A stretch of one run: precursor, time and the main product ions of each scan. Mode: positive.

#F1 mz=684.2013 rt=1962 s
- over 20%: 428.984	341.033
- 5 to 20%: 355.148
- up to 5%: 637.982	666.544	410.256	267.137

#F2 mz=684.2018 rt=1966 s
- over 20%: 428.926	341.116
- 5 to 20%: 355.009	666.842
- up to 5%: 576.716	266.961	383.455	221.188

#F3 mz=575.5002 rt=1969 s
- over 20%: 319.279	313.224	557.836	506.921	528.997	263.270	163.181	213.231	556.776
- 5 to 20%: 498.323	245.221	201.228	515.136	339.273	247.273	189.091	137.091

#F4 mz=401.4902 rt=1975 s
- over 20%: 383.260
- 5 to 20%: 173.062	332.950	384.176	330.140	344.816	262.776	358.953	311.138	257.240	343.233	193.135
- up to 5%: 190.909	206.909	315.909

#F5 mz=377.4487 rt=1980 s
- over 20%: 359.243	308.821	332.099
- 5 to 20%: 353.134	331.048	269.318	349.048	295.000
- up to 5%: 336.182	173.000	301.000	198.818

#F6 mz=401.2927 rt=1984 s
- over 20%: 383.179	327.186
- 5 to 20%: 391.819	356.005	333.086	249.047	385.045	258.133	355.181	340.950	382.231
- up to 5%: 253.182	229.273	384.455	343.182	247.273	243.182	380.818

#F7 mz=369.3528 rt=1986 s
- over 20%: 327.095	281.063	243.250	328.070	259.192	147.035
- 5 to 20%: 161.162	351.102	175.226	257.273	215.092	247.169	203.191	273.338	233.168	135.098	295.216	189.101	229.196	287.291	109.115	219.214

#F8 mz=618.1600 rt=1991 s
- over 20%: 599.587	525.468
- 5 to 20%: 343.400	571.871	600.312	472.860	457.679	329.042	547.364	600.818	441.909	573.091	616.545
- up to 5%: 359.364

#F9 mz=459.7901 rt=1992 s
- over 20%: 413.894	443.163	423.188	391.900
- 5 to 20%: 347.052	329.312	428.947	418.143	431.047	397.410	245.046	417.491	402.091	245.727	440.909	399.455

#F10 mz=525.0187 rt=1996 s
- over 20%: 312.072	506.773	457.751
- 5 to 20%: 494.872	467.125	478.945	207.956	211.234
- up to 5%: 311.273

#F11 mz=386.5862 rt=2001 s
- over 20%: 327.091	369.012	368.316	340.885	319.136
- 5 to 20%: 329.325	308.865	339.860	235.000	293.091	229.000	312.273

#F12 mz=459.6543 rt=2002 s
- over 20%: 441.443	414.184	245.007	390.863	392.045	339.324
- 5 to 20%: 415.955	403.225	453.144	442.052	304.862	424.044	442.727	343.000

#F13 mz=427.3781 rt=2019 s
- over 20%: 268.903	128.970	287.115
- 5 to 20%: 408.908	111.003	315.171	141.086
- up to 5%: 359.005	385.132	410.051	215.049	369.141	381.228

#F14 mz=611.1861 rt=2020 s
- over 20%: 356.119	355.029
- 5 to 20%: 575.501	313.099	370.917	281.063	592.945	586.375	282.070	593.675	222.048
- up to 5%: 372.006	542.864	577.947	582.326	488.776	546.778	288.856	594.329	276.056	337.320	339.335

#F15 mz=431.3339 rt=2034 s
- over 20%: 342.958
- 5 to 20%: 341.912	341.057	412.916	413.776
- up to 5%: 344.254	384.987	371.963	175.014	363.177	414.960

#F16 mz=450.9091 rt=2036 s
- over 20%: 432.961	404.815	236.077	430.027	236.904	135.166	238.157
- 5 to 20%: 390.999	339.231	123.035	382.770	420.768	376.902	235.091	247.182	302.091
- up to 5%: 368.818	212.182	337.273

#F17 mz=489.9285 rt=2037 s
- over 20%: 401.981
- 5 to 20%: 461.539	471.463	284.815	401.046	270.945	281.144	327.680	480.495	307.091
- up to 5%: 481.455	341.818	159.091	317.182

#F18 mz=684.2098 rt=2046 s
- over 20%: 428.935	341.046	355.071
- 5 to 20%: 502.699	267.061	666.516
- up to 5%: 358.902

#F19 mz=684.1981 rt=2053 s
- over 20%: 429.073	341.095	355.085
- 5 to 20%: 666.712
- up to 5%: 221.152	445.133	638.011	649.864

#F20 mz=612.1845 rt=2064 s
- over 20%: 357.056	354.939	356.064
- 5 to 20%: 283.266	565.774	594.617
- up to 5%: 312.993	568.717	414.872	589.776	464.401	281.132	548.506	222.229	549.960

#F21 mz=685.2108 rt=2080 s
- over 20%: 430.094	429.131	341.057	342.091
- 5 to 20%: 616.770	355.064	667.636	294.999	411.367	402.040
- up to 5%: 356.002	370.779	538.771	638.784	221.045	657.139	358.774	536.818

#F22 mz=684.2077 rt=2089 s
- over 20%: 428.989	340.970
- 5 to 20%: 354.971
- up to 5%: 358.867	445.139	601.551	267.056	206.873	411.226

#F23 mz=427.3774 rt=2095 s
- over 20%: 269.054	129.034	287.003
- 5 to 20%: 409.106	315.174
- up to 5%: 400.445	358.995	251.144	368.679	100.954	276.956

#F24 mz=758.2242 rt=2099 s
- over 20%: 281.050	502.923	429.058	341.183
- 5 to 20%: 249.016	265.000
- up to 5%: 711.321	740.590	736.230

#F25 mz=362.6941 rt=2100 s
- over 20%: 345.149	344.350	294.870	316.987
- 5 to 20%: 288.959	302.048	319.047	90.956	315.909	308.909	228.000	279.182
- up to 5%: 320.727	327.182

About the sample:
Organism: Mus musculus
Mass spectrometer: LTQ-FT Thermo Scientific
Study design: Lipid droplets were isolated from hepatocytes of mice that were fed normal chow, fasted, or fed a high-fat diet. Lipidomic profiles of triacylglycerols and phospholipids were compared to see how nutritional stress changes the lipid droplet lipidome.
Treatment: fasted, normal chow diet
Method: TG positive mode LC-MS, LTQ ion trap
Genotype: wild type
Material: hepatocyte lipid droplets
Study: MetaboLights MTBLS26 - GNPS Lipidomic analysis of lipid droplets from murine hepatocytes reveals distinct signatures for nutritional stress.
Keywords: murine
Repository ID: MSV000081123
